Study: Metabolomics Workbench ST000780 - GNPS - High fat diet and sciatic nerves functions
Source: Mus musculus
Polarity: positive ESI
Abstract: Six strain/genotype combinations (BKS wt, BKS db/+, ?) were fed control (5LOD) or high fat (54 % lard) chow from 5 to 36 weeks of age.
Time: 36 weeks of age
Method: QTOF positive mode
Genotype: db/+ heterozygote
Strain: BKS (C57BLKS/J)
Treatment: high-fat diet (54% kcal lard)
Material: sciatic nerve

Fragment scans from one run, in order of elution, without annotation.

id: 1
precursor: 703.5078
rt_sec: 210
# mz|Relative intensity
133.0843|9.78
139.1234|2.07
184.0721|13.88
339.2766|1.61
363.2834|20.06
402.3411|5.28
641.3613|6.66
661.3243|9.02
662.2826|15.80
695.0211|9.25
703.5117|100.00

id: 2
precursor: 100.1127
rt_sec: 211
# mz|Relative intensity
53.0427|3.20
55.0573|100.00
55.0818|2.08
83.0875|67.09
100.1140|50.20

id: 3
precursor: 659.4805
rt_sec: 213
# mz|Relative intensity
71.0871|0.59
89.0588|2.26
116.9838|0.69
117.0945|0.91
133.0860|6.01
155.1004|0.53
177.1133|3.23
195.0426|1.77
199.1276|0.60
221.1375|1.26
265.1595|0.69
284.2859|1.78
301.0634|1.47
301.1342|1.89
301.1487|3.12
353.2098|1.32
397.2555|1.26
399.8111|2.82
459.2887|4.98
460.2828|0.91
465.0823|1.82
465.2613|1.37
481.1941|1.39
481.2195|1.85
535.1658|1.47
539.2792|4.58
555.2278|2.49
555.2446|2.82
555.2672|1.49
560.3028|3.00
574.3673|3.04
574.3904|5.48
650.9517|7.01
650.9752|6.29
657.3625|2.71
659.4800|100.00

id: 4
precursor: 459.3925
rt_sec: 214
# mz|Relative intensity
59.0621|78.73
81.0771|6.73
83.0871|7.38
85.0309|2.87
87.0387|3.49
100.1134|100.00
101.1147|28.80
195.0340|33.03
323.2242|53.73
324.2307|7.29
325.2292|72.99
339.2894|3.44
347.0989|3.48
371.1836|15.60
399.2695|12.44
399.3091|3.73
441.2167|3.92
441.2404|11.77
441.4005|3.92
459.3883|38.70

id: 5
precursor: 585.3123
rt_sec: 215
# mz|Relative intensity
116.9671|11.46
195.0364|100.00
197.0389|4.57
372.0571|3.50
372.2324|3.07
373.0576|3.95
389.2249|3.73
391.0578|4.79
479.2971|4.14
523.2928|3.46
553.4127|2.14
567.2251|4.33
585.3095|19.04

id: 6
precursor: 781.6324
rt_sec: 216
# mz|Relative intensity
195.0303|6.02
342.3169|2.21
359.3156|2.26
371.0581|2.30
381.2957|100.00
381.3326|3.88
422.3114|2.72
423.1805|3.27
423.2588|3.27
423.2953|4.09
423.3113|5.18
423.3308|7.64
423.3546|2.73
441.2923|5.84
462.2607|4.27
480.2630|2.61
480.2869|2.61
498.2842|5.91
587.4376|3.21
781.6363|54.10

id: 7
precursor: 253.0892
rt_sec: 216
# mz|Relative intensity
59.0629|44.90
88.9360|2.20
114.9515|3.49
116.9681|73.24
134.9787|6.52
152.9909|3.00
195.0363|100.00
253.0879|11.42

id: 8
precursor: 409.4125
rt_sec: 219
# mz|Relative intensity
71.0935|7.54
83.0873|19.95
100.1117|95.56
136.1320|2.61
149.0243|100.00
150.0257|51.03
167.0353|14.44
172.1196|5.87
195.0360|15.61
195.0509|9.37
196.1265|9.39
225.0688|13.42
262.1516|3.62
287.0718|11.36
392.2939|59.77
392.3514|22.14
397.3820|13.37
409.4075|33.94

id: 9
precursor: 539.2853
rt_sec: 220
# mz|Relative intensity
213.0018|9.72
405.2248|34.30
479.2659|100.00
479.3413|2.57
521.3826|5.37
539.2778|23.85

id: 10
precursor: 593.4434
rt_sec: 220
# mz|Relative intensity
89.0626|5.08
133.0848|11.10
175.0949|2.04
177.1117|14.77
177.1206|2.05
184.0748|13.57
195.0340|2.15
414.3081|3.13
458.7941|9.89
533.1825|1.78
584.9270|44.26
591.5386|14.97
593.4461|100.00

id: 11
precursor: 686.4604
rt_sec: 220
# mz|Relative intensity
149.0602|1.98
279.1215|38.70
310.3002|2.86
310.3176|2.86
311.3112|10.99
335.1848|16.71
341.0163|7.00
343.0245|3.01
415.1819|2.21
429.0738|4.49
431.0878|7.31
431.1041|8.43
445.1843|64.31
501.2406|17.92
557.3004|16.43
557.3283|2.56
613.3790|1.34
686.4584|100.00

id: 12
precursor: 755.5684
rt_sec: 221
# mz|Relative intensity
323.2227|32.20
341.2390|2.44
355.2590|1.99
397.2718|54.20
415.2721|20.54
462.2544|3.86
462.2769|2.80
480.2775|14.81
480.2989|1.16
489.2916|3.51
489.3223|1.17
498.2880|5.22
663.5164|19.49
663.5531|4.77
681.5289|25.05
738.5333|3.59
755.5695|100.00
